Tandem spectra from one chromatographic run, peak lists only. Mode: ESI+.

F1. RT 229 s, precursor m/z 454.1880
strong (>30%): 84.0815 114.0930 128.0732 133.0902 143.1279 153.0408 164.0837 166.0747 177.0224 182.1282 209.0601 213.1586 253.0683 255.1739 270.9615 271.1859 274.1452 279.0553 305.0241 332.1041 335.1943 341.1463 362.1193 365.1380 365.1594 369.0419 388.0800 393.1527 396.0256 401.1311 407.1956 408.1978 409.1878 421.0303 437.1717 437.2099

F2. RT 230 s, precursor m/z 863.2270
strong (>30%): 127.0412 287.0569 288.0610
medium (5-30%): 145.0434 145.0501 187.0653 229.0663 231.1094 235.0641 245.1139 271.0782 289.0897 361.0929 379.1187 433.1449 470.2135 507.1396 665.1647 678.2451 701.1774
weak (<5%): 199.0625 212.0660 227.0936 253.0783 254.0837 271.0935 289.1062 329.0643 407.0814 415.1138 474.1162 614.1028 628.6180 672.2289 716.6082 802.6964

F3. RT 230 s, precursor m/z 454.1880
strong (>30%): 113.1081 151.0345 168.0751 227.1822 231.0995 253.0954 265.0891 275.0889 280.1295 325.2287 326.9933 335.1151 338.1877 354.1102 369.6790 373.0531 375.0580 392.1601 396.2136 418.1360 418.2587 436.2563 436.3182 437.0677 437.0850 437.1024 438.1665
medium (5-30%): 127.1291 147.0819 203.9678 210.0827 259.1508 336.0376 371.1426 380.1714 381.0914

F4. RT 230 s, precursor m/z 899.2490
strong (>30%): 287.0558
medium (5-30%): 127.0437 288.0593 289.0971 593.1409 593.1590
weak (<5%): 85.0328 145.0519 163.0536 163.0723 271.0900 415.1237 433.1268 479.1841

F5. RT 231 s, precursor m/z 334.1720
strong (>30%): 252.1234
medium (5-30%): 100.1212 120.0816 146.0569 171.1033 189.0553 191.0861 198.0906 206.0566 206.1017 206.1230 217.0147 234.1084 234.1215 235.0813 235.1171 253.1253 253.1340 302.0592 317.1636 317.1969
weak (<5%): 84.0795 108.0590 110.0636 132.0845 144.0393 159.1215 170.0969 201.0086 235.0702 236.1486 246.1076 264.1394 279.9696 287.0941 320.0691

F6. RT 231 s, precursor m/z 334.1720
strong (>30%): 230.1549 234.1106 235.0719 245.1165 252.1150 252.1288 252.1395 290.1391
medium (5-30%): 97.0729 136.0583 136.0724 137.0737 141.0763 152.1019 162.0551 169.0918 172.0968 179.0981 187.1227 190.0107 205.1145 210.1357 213.0665 214.0409 217.0157 217.0252 218.0510 228.2027 229.0826 237.0035 237.1042 237.1649 244.0945 253.1255 303.9877 306.0373

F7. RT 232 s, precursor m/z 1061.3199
strong (>30%): 287.0569 593.1539
medium (5-30%): 288.0593 594.1555
weak (<5%): 145.0492 163.0600 271.0994 289.0909 453.3064 711.6567 899.2416 989.0845 1055.4690

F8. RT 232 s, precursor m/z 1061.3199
strong (>30%): 287.0556 593.1578
medium (5-30%): 163.0592 405.1400 559.1508 594.1480 613.2153 808.6589 1007.2237 1025.2734
weak (<5%): 209.0849 287.0757 288.0638 289.1033 300.0717 451.1173 452.1508 453.2069 575.1567 614.1739 683.1725 732.2328 755.2100 819.2469 845.2818 1042.6647 1044.1388 1044.2314

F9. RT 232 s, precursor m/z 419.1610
strong (>30%): 81.0320 171.1579 231.0860 273.1354 419.1638
medium (5-30%): 120.0848 147.0409 172.1393 178.0684 188.0530 201.1236 203.0850 207.0821 208.1036 215.1271 225.0601 228.0867 231.0964 254.1323 287.0592 287.1458 298.0419 306.1246 317.1633 320.1550 336.9751 340.0937 348.1735 359.2125 360.1839 361.1435 361.1893 370.2066 372.2231 375.1646 402.2395

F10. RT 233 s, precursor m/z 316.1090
strong (>30%): 137.0980 165.0931
medium (5-30%): 67.0574 81.0757 95.0852 107.0863 109.0999 119.0859 122.0912 130.0530 139.0904 141.0992 146.0326 152.0690 154.1259 167.1332 172.0784 175.0857 177.0599 198.0853 200.0711 214.0905 216.9135 224.0719 228.0706 229.0479 229.0579 242.0746 242.0832 249.0163 252.0624 270.0636 270.0763 271.0794 280.0666 299.1844

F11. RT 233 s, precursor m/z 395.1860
strong (>30%): 267.1685
medium (5-30%): 136.9763 153.0582 173.1117 180.1449 206.1156 212.0700 218.0887 223.0225 227.9967 231.0743 237.1222 238.0835 243.1653 250.2557 255.1360 259.9973 260.1288 261.0773 277.7992 283.0565 297.0874 298.0529 314.1014 316.1415 323.0952 336.2527 347.2022 349.0753 356.1106 364.1638 366.1512 377.1552 377.1996 378.1820 379.0808

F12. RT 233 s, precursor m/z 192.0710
strong (>30%): 108.0811 134.0618 149.0850 150.0910
medium (5-30%): 106.0634 107.0740 132.0882 150.1020 151.0963 174.0930
weak (<5%): 66.0196 103.0566 117.0596 121.0319 122.0971 131.0741 132.0779 135.0627 135.0720 148.0742 151.0546 190.0844

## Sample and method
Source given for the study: cover crops
Study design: Root exudates of about 19 cover crop species were profiled by untapped LC-MS/MS in data-dependent acquisition mode. Each species has about three replicates, alongside pooled QC and blank samples. The design supports comparing exudate profiles between species.
Preparation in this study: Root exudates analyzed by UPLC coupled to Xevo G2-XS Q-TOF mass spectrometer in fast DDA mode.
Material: root exudate
Project: CoverCrop RootExudates LCMS/MS DDA
Tags: cover crops
Repository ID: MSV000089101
